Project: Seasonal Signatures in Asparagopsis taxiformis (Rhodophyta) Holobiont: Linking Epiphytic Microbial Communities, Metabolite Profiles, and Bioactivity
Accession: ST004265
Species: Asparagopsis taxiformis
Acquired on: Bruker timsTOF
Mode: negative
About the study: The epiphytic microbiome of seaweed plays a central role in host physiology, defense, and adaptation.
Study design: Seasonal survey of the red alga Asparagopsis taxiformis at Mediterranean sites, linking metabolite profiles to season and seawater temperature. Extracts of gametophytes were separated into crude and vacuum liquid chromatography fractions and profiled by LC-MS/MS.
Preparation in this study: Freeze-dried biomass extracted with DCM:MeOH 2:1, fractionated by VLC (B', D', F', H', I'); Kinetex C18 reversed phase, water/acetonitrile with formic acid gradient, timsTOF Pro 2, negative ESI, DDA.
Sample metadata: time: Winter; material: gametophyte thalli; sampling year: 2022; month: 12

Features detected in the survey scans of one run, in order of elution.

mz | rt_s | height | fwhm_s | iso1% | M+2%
416.8325 | 38 | 2.0e3 | 7 | - | -
490.9713 | 38 | 1.9e3 | 7 | - | -
316.9511 | 38 | 1.9e3 | 7 | - | -
248.8420 | 38 | 1.7e3 | 15 | - | -
342.6758 | 40 | 2.6e3 | 19 | - | -
526.5998 | 40 | 1.9e3 | 13 | - | -
148.9646 | 40 | 1.6e3 | 19 | - | -
528.5976 | 40 | 1.5e3 | 9 | - | -
446.6739 | 42 | 6.1e3 | 21 | - | -
340.6775 | 42 | 1.2e3 | 10 | - | -
448.6715 | 43 | 3.8e3 | 18 | - | -
169.9016 | 43 | 2.1e3 | 17 | - | -
574.5868 | 43 | 1.5e3 | 13 | - | -
217.8471 | 44 | 8.6e3 | 17 | - | -
171.8994 | 44 | 2.4e3 | 21 | - | -
213.8513 | 46 | 7.6e3 | 16 | - | -
217.8903 | 46 | 5.0e3 | 19 | - | -
153.9162 | 46 | 2.5e3 | 17 | - | -
336.7550 | 46 | 1.3e3 | 10 | - | -
219.8853 | 47 | 1.6e3 | 8 | - | -
304.8052 | 47 | 1.6e3 | 15 | - | -
420.7597 | 48 | 2.1e3 | 19 | - | -
304.6808 | 48 | 1.6e3 | 17 | - | -
179.0383 | 48 | 1.5e3 | 8 | - | -
350.6689 | 50 | 1.9e3 | 28 | - | -
352.6670 | 50 | 1.6e3 | 21 | - | -
338.7528 | 50 | 1.3e3 | 13 | - | -
184.8833 | 51 | 4.6e3 | 31 | - | -
228.8513 | 51 | 4.5e3 | 29 | - | -
232.8468 | 51 | 4.1e3 | 22 | - | -
182.8856 | 51 | 3.7e3 | 22 | - | -
302.6831 | 51 | 1.2e3 | 5 | - | -
306.8304 | 56 | 1.7e3 | 18 | - | -
232.9293 | 57 | 1.4e3 | 37 | - | -
255.2331 | 60 | 1.4e3 | 18 | - | -
524.5856 | 65 | 1.2e3 | 8 | - | -
382.8182 | 70 | 1.5e3 | 29 | - | -
440.6628 | 75 | 1.4e3 | 22 | - | -
250.8351 | 75 | 1.3e3 | 10 | - | -
298.9016 | 78 | 1.7e3 | 28 | - | -
176.9365 | 78 | 1.2e3 | 9 | - | -
141.0172 | 80 | 1.6e3 | 19 | - | -
162.8412 | 82 | 1.2e3 | 9 | - | -
269.8184 | 86 | 1.5e3 | 34 | - | -
256.8909 | 93 | 2.9e3 | 87 | - | -
298.9017 | 101 | 1.6e3 | 16 | - | -
448.6715 | 106 | 3.0e3 | 47 | - | -
526.5995 | 108 | 2.0e3 | 44 | - | -
336.7544 | 109 | 1.7e3 | 35 | - | -
446.6734 | 111 | 4.1e3 | 50 | - | -
292.7645 | 111 | 1.8e3 | 61 | - | -
518.5918 | 113 | 1.2e3 | 23 | - | -
312.8220 | 113 | 1.2e3 | 7 | - | -
260.8824 | 114 | 2.6e3 | 67 | - | -
444.6752 | 115 | 3.2e3 | 47 | - | -
354.8462 | 115 | 2.0e3 | 69 | - | -
322.8628 | 117 | 2.2e3 | 95 | - | -
358.8421 | 118 | 2.2e3 | 62 | - | -
156.9433 | 118 | 2.1e3 | 184 | - | -
528.5975 | 118 | 1.9e3 | 48 | - | -
116.9506 | 119 | 2.2e3 | 65 | - | -
338.7525 | 119 | 1.5e3 | 36 | - | -
173.0134 | 128 | 1.3e3 | 13 | - | -
304.6807 | 128 | 1.2e3 | 17 | - | -
388.8345 | 130 | 1.5e3 | 48 | - | -
206.9126 | 133 | 1.7e3 | 12 | - | -
350.6690 | 135 | 1.5e3 | 52 | - | -
306.8300 | 137 | 4.3e3 | 61 | - | -
304.8320 | 138 | 4.5e3 | 65 | - | -
228.9321 | 148 | 1.2e3 | 6 | - | -
264.9258 | 149 | 1.3e3 | 37 | - | -
116.9507 | 153 | 1.6e3 | 20 | - | -
140.9192 | 155 | 1.4e3 | 14 | - | -
132.9820 | 156 | 1.3e3 | 8 | - | -
304.6811 | 157 | 1.2e3 | 5 | - | -
206.9500 | 157 | 1.1e3 | 21 | - | -
122.9676 | 162 | 1.4e3 | 19 | - | -
288.8874 | 162 | 1.4e3 | 36 | - | -
545.6235 | 164 | 1.3e3 | 8 | - | -
350.6688 | 164 | 1.2e3 | 10 | - | -
394.8514 | 167 | 1.4e3 | 6 | - | -
232.8683 | 167 | 1.1e3 | 8 | - | -
252.7517 | 169 | 1.3e3 | 6 | - | -
352.6669 | 172 | 1.3e3 | 5 | - | -
260.8828 | 173 | 1.3e3 | 14 | - | -
204.9138 | 173 | 1.2e3 | 7 | - | -
202.8363 | 176 | 1.3e3 | 4 | - | -
222.9151 | 182 | 3.7e3 | 170 | - | -
288.8873 | 186 | 1.5e3 | 19 | - | -
230.8711 | 193 | 4.3e3 | 59 | - | -
228.8735 | 193 | 3.2e3 | 56 | - | -
176.9361 | 196 | 1.8e3 | 115 | - | -
140.9193 | 196 | 1.4e3 | 34 | - | -
328.8798 | 198 | 2.5e3 | 126 | - | -
304.6809 | 198 | 1.4e3 | 26 | - | -
350.6691 | 200 | 1.3e3 | 43 | - | -
288.8872 | 207 | 1.3e3 | 7 | - | -
116.9506 | 212 | 1.3e3 | 23 | - | -
196.8731 | 214 | 3.3e3 | 37 | - | -
192.8789 | 217 | 5.0e3 | 35 | - | -
